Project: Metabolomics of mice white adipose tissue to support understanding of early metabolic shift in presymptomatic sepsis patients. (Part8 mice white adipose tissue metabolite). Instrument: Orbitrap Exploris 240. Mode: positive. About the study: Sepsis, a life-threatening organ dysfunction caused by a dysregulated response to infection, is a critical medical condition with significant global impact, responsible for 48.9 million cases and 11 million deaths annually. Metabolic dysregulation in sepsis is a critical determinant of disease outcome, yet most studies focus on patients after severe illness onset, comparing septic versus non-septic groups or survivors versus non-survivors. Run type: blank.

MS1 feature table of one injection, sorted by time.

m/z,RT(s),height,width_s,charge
499.827,3,5.2e4,7,-
257.211,3,3.3e4,34,-
152.969,3,5.1e4,8,-
129.139,3,2.9e4,13,-
151.985,3,2.9e4,10,-
136.954,3,2.8e4,13,-
217.100,3,2.8e4,16,-
70.065,4,4.0e4,48,-
364.834,4,3.3e4,7,-
111.055,4,2.9e4,79,-
155.107,4,2.7e4,32,-
127.087,4,2.4e4,78,-
149.985,5,3.3e4,18,-
378.813,5,2.9e4,10,-
163.112,5,2.7e4,78,-
296.899,5,4.4e4,10,-
102.970,5,4.2e4,4,-
146.974,5,3.4e4,15,-
237.221,5,2.8e4,37,-
290.926,5,2.4e4,19,-
372.257,5,2.4e4,77,-
122.974,6,3.6e4,28,-
131.951,6,2.9e4,36,-
172.141,6,2.4e4,49,-
240.096,8,6.3e4,31,-
205.086,8,2.4e4,37,-
239.103,9,2.8e4,15,-
111.982,10,2.9e4,18,-
112.051,10,4.2e4,80,-
175.026,10,2.5e4,23,-
476.816,11,3.0e4,22,-
81.053,11,2.7e4,16,-
96.982,12,1.8e5,39,-
294.920,12,3.5e4,66,-
101.107,12,3.4e4,51,-
417.840,13,1.6e5,28,-
403.860,13,9.1e4,17,1
401.866,13,2.8e4,19,-
415.845,14,5.2e4,27,-
99.964,14,3.9e4,41,-
171.033,14,3.0e4,19,-
173.029,15,2.5e5,24,-
172.033,15,2.6e4,20,-
416.844,15,2.5e4,24,-
98.980,15,9.0e4,41,-
157.018,15,8.8e4,30,-
402.865,15,2.4e4,14,-
158.017,16,8.0e4,30,-
446.852,16,4.4e4,27,-
160.013,17,6.3e4,26,-
161.010,19,6.3e4,29,-
174.136,19,3.4e4,42,-
448.846,19,3.2e4,34,-
450.846,19,3.2e4,32,-
660.308,20,3.5e4,31,-
416.816,20,2.8e4,48,-
418.841,20,2.8e4,24,-
109.101,20,2.8e4,79,-
429.824,20,1.2e5,40,-
97.040,20,2.5e4,79,-
167.972,20,2.4e4,40,-
114.066,21,8.9e4,55,-
97.966,21,8.5e4,53,-
271.909,21,4.1e4,29,-
258.901,22,8.5e4,42,-
98.060,22,2.5e4,79,-
398.805,23,4.9e4,51,-
435.814,23,3.0e4,37,-
420.810,23,2.9e4,53,-
481.854,23,2.5e4,41,-
434.820,25,2.4e4,22,-
430.823,26,7.3e4,34,-
257.917,26,4.1e4,45,-
401.802,27,3.6e4,52,-
81.070,30,2.7e4,79,-
505.831,31,4.6e4,47,-
267.896,31,2.5e4,48,-
400.800,32,1.9e5,51,-
399.804,32,4.1e4,50,-
463.827,33,5.5e4,46,-
479.854,33,2.9e4,46,-
85.101,33,2.5e4,78,-
258.251,33,2.5e4,64,-
90.055,35,4.3e4,72,-
445.798,35,3.8e4,46,-
480.836,36,1.1e5,47,-
463.808,36,7.2e4,41,-
460.830,38,7.6e4,46,-
464.825,38,4.9e4,46,-
462.825,39,3.0e5,47,-
485.811,39,6.3e4,59,-
402.799,39,2.9e4,45,-
418.811,40,1.0e5,51,-
172.992,41,1.7e5,50,-
154.982,42,4.9e4,47,-
168.065,42,4.6e4,78,-
119.086,42,2.8e4,76,-
482.836,42,6.4e4,45,-
295.892,42,4.5e4,52,-
461.830,43,5.0e4,45,-
102.972,43,3.0e4,28,-
204.089,43,2.6e4,76,-
488.822,45,2.8e4,52,-
478.840,46,2.6e4,44,-
484.828,47,1.1e5,46,-
470.812,47,5.7e4,43,-
389.808,47,2.4e4,36,-
172.008,48,2.7e4,48,-
439.785,48,2.6e4,47,-
118.966,48,1.6e5,51,-
132.102,52,4.1e4,80,-
166.050,52,2.7e4,74,-
363.790,53,6.0e4,47,-
381.800,53,4.7e4,45,-
294.908,53,3.1e4,62,-
161.096,53,2.9e4,78,-
203.223,55,3.9e5,4,1
467.801,55,6.5e4,49,-
129.139,56,4.8e4,4,-
160.181,58,3.6e4,8,-
283.900,60,2.4e4,74,-
248.900,61,2.8e5,4,-
148.977,61,2.4e5,55,-
102.970,61,1.8e5,4,-
130.965,61,1.6e5,4,-
137.970,61,1.1e5,64,-
120.957,61,1.0e5,3,-
230.890,61,8.9e4,4,-
116.986,61,7.5e4,4,-
266.912,61,5.1e4,5,-
266.887,61,5.0e4,3,-
134.997,61,4.7e4,2,-
139.965,61,4.4e4,46,-
138.967,61,4.4e4,3,-
120.981,61,4.1e4,2,-
166.987,61,3.8e4,30,-
446.853,61,3.8e4,5,-
247.916,61,3.7e4,3,-
376.820,61,3.6e4,4,-
76.967,61,2.9e4,3,-
347.817,61,2.9e4,4,-
93.980,61,2.7e4,33,-
88.953,61,2.6e4,3,-
136.986,62,5.6e4,56,-
394.831,62,3.3e4,5,-
135.969,65,3.9e5,53,-
314.850,65,6.2e4,4,-
115.037,65,5.6e4,4,-
189.073,65,5.5e4,4,-
236.072,65,3.2e4,3,-
386.780,65,2.8e4,3,-
439.785,66,2.4e4,5,-
144.998,67,5.0e4,59,-
144.013,67,3.4e4,12,-
271.871,68,4.3e4,4,-
253.860,68,2.9e4,7,-
431.818,69,5.6e4,7,1
156.077,69,2.5e4,4,-
138.981,69,2.5e4,62,-
445.798,70,3.8e4,16,-
481.819,71,5.6e4,16,-
463.827,71,5.0e4,16,-
465.807,71,2.7e4,16,-
478.839,71,2.4e4,7,-
400.800,72,1.2e5,90,-
90.948,72,8.7e4,33,-
460.830,72,7.9e4,16,-
97.966,72,6.0e4,13,-
87.968,72,5.0e4,60,-
252.144,72,4.6e4,20,-
157.170,73,4.1e4,3,-
116.962,73,4.0e4,66,-
175.119,73,3.5e4,3,-
135.081,74,2.7e5,3,-
107.086,74,1.2e5,3,-
152.086,74,9.5e4,3,-
253.017,74,9.3e4,3,-
114.066,74,6.9e4,10,-
88.070,74,5.2e4,3,-
106.086,74,3.8e4,5,-
113.107,74,3.1e4,5,-
127.050,74,2.7e4,76,-
134.075,74,2.5e4,3,-
505.830,75,4.3e4,16,1
104.107,77,4.0e5,4,-
121.105,77,3.4e4,3,-
150.112,77,2.7e4,5,-
162.164,77,2.5e4,3,-
164.948,78,5.8e4,41,-
266.873,78,2.8e4,59,-
152.071,79,3.2e4,80,-
164.128,80,2.4e4,4,-
294.884,80,3.7e4,19,-
180.967,80,3.1e4,16,-
96.982,81,8.5e4,14,-
136.953,81,8.4e4,22,-
181.951,81,4.0e4,16,-
152.972,81,2.7e4,16,-
79.956,82,1.7e5,17,-
134.961,82,1.5e5,17,-
